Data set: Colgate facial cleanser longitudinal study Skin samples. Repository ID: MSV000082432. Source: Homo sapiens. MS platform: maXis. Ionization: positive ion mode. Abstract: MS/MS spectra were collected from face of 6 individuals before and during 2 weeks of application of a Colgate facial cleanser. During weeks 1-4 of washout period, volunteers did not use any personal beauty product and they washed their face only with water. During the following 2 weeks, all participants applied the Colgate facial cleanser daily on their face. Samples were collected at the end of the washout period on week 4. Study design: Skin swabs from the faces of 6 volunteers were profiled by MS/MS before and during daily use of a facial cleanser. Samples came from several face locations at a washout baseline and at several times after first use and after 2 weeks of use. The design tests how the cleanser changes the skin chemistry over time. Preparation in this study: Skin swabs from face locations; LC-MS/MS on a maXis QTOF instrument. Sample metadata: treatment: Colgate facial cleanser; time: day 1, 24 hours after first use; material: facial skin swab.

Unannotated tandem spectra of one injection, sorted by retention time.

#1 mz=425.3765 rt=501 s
107.087;42
153.138;50
159.113;53
177.162;49
179.141;40
195.168;48
201.159;47
205.200;62
217.194;54
224.104;49
247.252;43
259.240;88
271.248;61
329.293;48
363.318;43
407.376;56
423.347;59
425.373;100

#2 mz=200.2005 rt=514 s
139.050;11
200.201;100

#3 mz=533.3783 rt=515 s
85.104;6
95.085;5
123.083;5
133.088;5
149.126;5
152.119;5
263.233;9
280.263;10
281.264;5
282.280;6
296.253;11
296.277;7
298.273;15
446.375;6
516.492;9
517.478;6
531.391;8
533.380;100

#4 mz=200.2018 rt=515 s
183.134;8
200.201;100

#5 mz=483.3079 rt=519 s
87.046;6
109.097;5
116.112;6
188.160;9
198.193;8
209.092;6
223.101;7
234.192;7
241.151;9
261.044;6
263.240;6
266.278;8
282.285;6
299.271;6
349.169;6
481.355;13
481.439;8
483.313;100

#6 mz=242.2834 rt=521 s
109.104;9
125.091;8
129.089;10
183.138;11
184.156;2
184.178;2
200.213;12
206.129;6
223.167;8
242.282;100

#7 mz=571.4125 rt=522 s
81.030;13
101.098;8
115.076;7
115.110;48
117.090;40
173.152;100
174.157;19
175.131;14
231.195;29
233.176;22
243.180;11
249.204;7
255.157;7
313.202;10
371.249;7
387.271;11
429.272;9
487.327;8

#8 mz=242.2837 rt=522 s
241.095;10
241.135;5
241.235;6
242.176;17
242.282;100

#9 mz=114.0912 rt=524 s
113.047;15
114.093;100

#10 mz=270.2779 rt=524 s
135.082;80
138.136;100
193.196;48
251.159;77

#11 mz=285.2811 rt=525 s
112.085;25
115.081;17
125.093;17
131.105;17
139.114;23
161.130;18
169.189;24
170.088;26
189.163;12
219.211;17
240.242;13
257.246;100
257.778;12
258.250;41
267.157;17
275.257;28
276.257;38
283.260;12

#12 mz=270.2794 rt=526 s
110.101;86
123.081;65
124.116;52
158.155;100
162.094;47
215.147;63
223.166;18
240.227;31
243.227;57
251.131;81

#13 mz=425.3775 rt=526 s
95.086;100
105.070;53
121.092;49
139.107;74
140.115;54
151.152;45
161.123;51
163.156;53
175.147;67
177.156;62
189.165;85
205.116;49
205.196;72
231.180;55
247.204;43
275.243;43
287.241;42
408.363;43

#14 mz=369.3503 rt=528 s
95.080;18
97.100;16
109.064;19
126.094;17
160.124;14
163.148;15
174.135;19
175.145;17
194.199;19
213.156;15
221.152;15
243.206;13
259.239;33
260.244;17
268.256;15
308.307;19
321.315;15
369.348;100

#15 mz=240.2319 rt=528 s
200.200;20
221.151;28
240.230;100

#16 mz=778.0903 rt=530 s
117.096;15
175.133;10
234.186;6
243.946;9
285.188;7
317.952;6
323.165;7
357.948;15
358.928;9
375.964;6
449.962;8
561.964;13
680.469;9
693.995;100
695.005;34
736.045;46
737.045;11
778.088;41

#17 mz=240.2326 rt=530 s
91.052;88
97.102;74
142.930;82
164.081;100

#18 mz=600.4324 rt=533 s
81.032;17
101.097;11
115.112;61
116.117;7
117.091;47
173.155;100
174.157;10
175.134;36
214.153;12
231.196;15
233.175;23
243.172;10
272.198;9
281.249;16
289.240;8
291.214;9
369.263;10
429.283;9

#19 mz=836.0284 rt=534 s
87.043;29
95.052;22
117.090;27
133.104;22
160.992;28
163.109;24
202.150;26
203.126;29
227.924;35
233.174;22
255.231;21
259.132;23
261.182;19
283.254;20
583.974;22
675.974;39
807.995;86
836.035;100

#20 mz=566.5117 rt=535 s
108.081;48
117.092;45
119.084;50
126.025;58
187.136;56
236.174;44
249.186;100
261.178;44
277.211;49
279.172;50
282.285;62
284.272;47
293.242;45
312.293;45
314.268;89
549.469;48
549.514;78
563.450;53

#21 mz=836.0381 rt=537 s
117.093;13
153.126;11
173.150;22
175.114;13
187.107;20
227.927;12
233.169;13
267.261;12
291.221;18
336.268;13
445.355;12
523.973;14
563.959;14
675.988;25
808.011;70
808.997;12
833.587;12
836.037;100

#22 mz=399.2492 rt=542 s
101.057;36
137.098;18
199.067;23
201.169;18
233.213;22
241.215;19
243.133;19
299.159;92
300.159;28
301.150;24
325.275;12
341.185;21
344.195;20
379.195;9
381.360;31
384.344;17
397.738;7
399.246;100

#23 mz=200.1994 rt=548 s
102.090;4
163.106;4
173.112;6
200.197;100

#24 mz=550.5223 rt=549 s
97.067;43
99.083;47
101.059;47
117.088;63
137.097;37
142.938;43
222.040;39
262.254;81
266.269;45
277.243;47
278.217;38
280.260;74
294.282;100
297.299;51
322.311;42
364.359;38
511.273;46
534.483;64

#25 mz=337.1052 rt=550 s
111.090;82
183.109;97
240.233;77
267.208;100
291.199;97
319.239;69
335.144;75
335.192;60
335.224;74

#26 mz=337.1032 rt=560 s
89.059;26
157.116;42
166.163;32
212.198;26
237.111;29
277.174;26
278.073;24
292.227;21
321.237;21
335.181;25
337.103;100

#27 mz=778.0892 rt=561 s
216.944;4
217.183;4
225.936;5
281.244;6
297.933;5
317.941;5
319.952;4
429.955;5
449.966;9
473.943;4
541.957;9
561.971;9
562.989;4
693.991;100
694.993;10
736.042;31
737.040;6
778.094;41

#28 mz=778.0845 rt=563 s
87.047;7
195.147;5
228.205;10
297.943;7
315.960;5
317.937;6
337.948;7
429.943;8
449.960;5
469.962;5
541.964;7
561.968;9
581.976;7
693.993;100
695.006;21
736.040;19
737.057;6
778.080;36

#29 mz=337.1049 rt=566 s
129.091;13
142.123;20
151.157;19
167.108;12
171.143;20
183.101;18
198.184;13
209.150;16
229.116;11
281.248;10
321.308;14
335.180;19
335.217;3
337.110;100

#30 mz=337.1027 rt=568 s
139.110;54
169.196;59
170.156;58
173.091;100
222.120;57
235.179;92
239.014;48
281.050;52
315.149;29
335.209;81
335.240;52
335.271;51

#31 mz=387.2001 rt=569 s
199.138;13
223.125;10
265.180;8
283.204;12
305.263;13
311.216;24
339.350;12
385.262;31
385.289;55
385.334;14
387.195;100

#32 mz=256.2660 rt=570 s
198.111;7
237.180;11
238.217;15
254.243;18
256.266;100

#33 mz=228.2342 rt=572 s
164.959;19
186.160;13
191.095;13
228.230;100

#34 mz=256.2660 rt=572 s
97.064;11
99.081;16
110.071;6
121.105;12
195.142;10
239.156;10
256.264;100

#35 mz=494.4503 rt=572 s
115.076;10
226.214;54
233.183;16
245.227;16
245.793;23
254.248;77
254.899;13
258.240;11
268.266;100
269.267;15
270.265;10
272.261;40
273.257;20
282.275;21
310.268;11
351.153;13
395.365;11
413.333;13

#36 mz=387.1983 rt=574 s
115.074;36
141.090;24
191.119;28
193.035;17
209.112;33
299.062;14
329.319;17
341.192;23
371.344;23
385.184;21
385.216;14
385.258;24
385.293;47
385.341;13
387.199;100

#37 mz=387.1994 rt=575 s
107.089;31
172.038;12
174.995;9
211.126;23
226.128;9
291.115;13
326.314;5
339.337;11
367.246;12
385.176;31
385.254;38
385.288;12
387.204;100

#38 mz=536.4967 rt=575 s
111.122;21
123.114;19
157.092;15
176.103;19
177.111;13
237.219;17
252.267;21
254.046;13
262.251;63
264.272;100
282.275;20
284.254;19
298.275;14
507.501;13
518.488;56
519.499;27
520.503;15
536.502;83

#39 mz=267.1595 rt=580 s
187.128;18
191.052;8
204.071;32
209.118;57
222.127;27
233.160;48
249.151;28
249.188;37
249.217;25
250.123;32
251.207;48
267.163;100

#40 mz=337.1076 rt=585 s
83.087;16
114.092;11
149.131;7
169.131;10
171.148;9
291.199;12
293.191;18
318.215;6
319.280;8
321.235;9
321.312;13
335.129;7
335.216;15
337.106;100

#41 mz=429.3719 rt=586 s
163.114;17
164.085;11
165.094;100
175.109;11
177.091;11
186.099;13
191.109;31
205.123;15
219.143;12
234.121;11
247.175;10
261.177;10
275.200;11
288.110;13
298.191;10
356.315;11
427.317;27
429.369;89

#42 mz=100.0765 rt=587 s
99.055;15
100.075;100
100.114;13

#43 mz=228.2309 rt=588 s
85.064;14
101.063;19
102.091;15
111.083;10
127.113;8
153.089;11
210.155;15
228.229;100

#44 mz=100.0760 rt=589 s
99.078;27
100.053;5
100.077;100
100.108;6

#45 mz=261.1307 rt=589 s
217.091;100
219.930;37
238.881;60
259.244;94

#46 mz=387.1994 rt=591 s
177.122;51
338.348;37
341.201;54
361.201;53
371.233;11
385.261;100
385.322;33

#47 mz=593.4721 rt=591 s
101.056;6
131.037;5
175.152;9
204.077;6
233.185;5
242.196;7
295.156;9
310.318;6
327.249;4
328.293;7
328.343;4
341.339;7
473.464;4
573.478;6
591.374;6
591.505;22
591.560;5
593.476;100

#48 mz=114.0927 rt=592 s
113.826;10
114.053;10
114.091;100
114.162;5
114.260;6

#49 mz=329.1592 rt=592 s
162.903;16
225.143;26
247.244;19
271.288;21
310.303;20
327.211;13
327.268;19
329.157;100

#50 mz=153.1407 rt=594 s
111.068;18
123.960;26
124.087;28
153.141;100

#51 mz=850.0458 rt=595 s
166.030;4
173.010;5
225.926;7
227.925;6
228.924;6
262.996;6
335.942;4
359.951;5
534.296;4
543.956;11
563.453;4
584.958;7
655.980;7
675.983;6
805.523;6
808.003;100
809.007;20
850.049;31

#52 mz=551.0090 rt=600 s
115.961;100
117.959;22
133.975;54
166.941;28
168.943;19
175.989;38
227.927;29
247.930;20
248.916;29
317.953;22
319.944;21
320.922;18
321.936;62
515.483;25
526.987;74
527.985;37
528.516;19
528.984;21

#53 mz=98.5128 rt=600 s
87.005;100
87.030;4
88.001;4
90.081;4
90.949;22
97.010;35

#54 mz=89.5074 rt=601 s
78.000;3
86.007;3
87.005;100
88.005;6
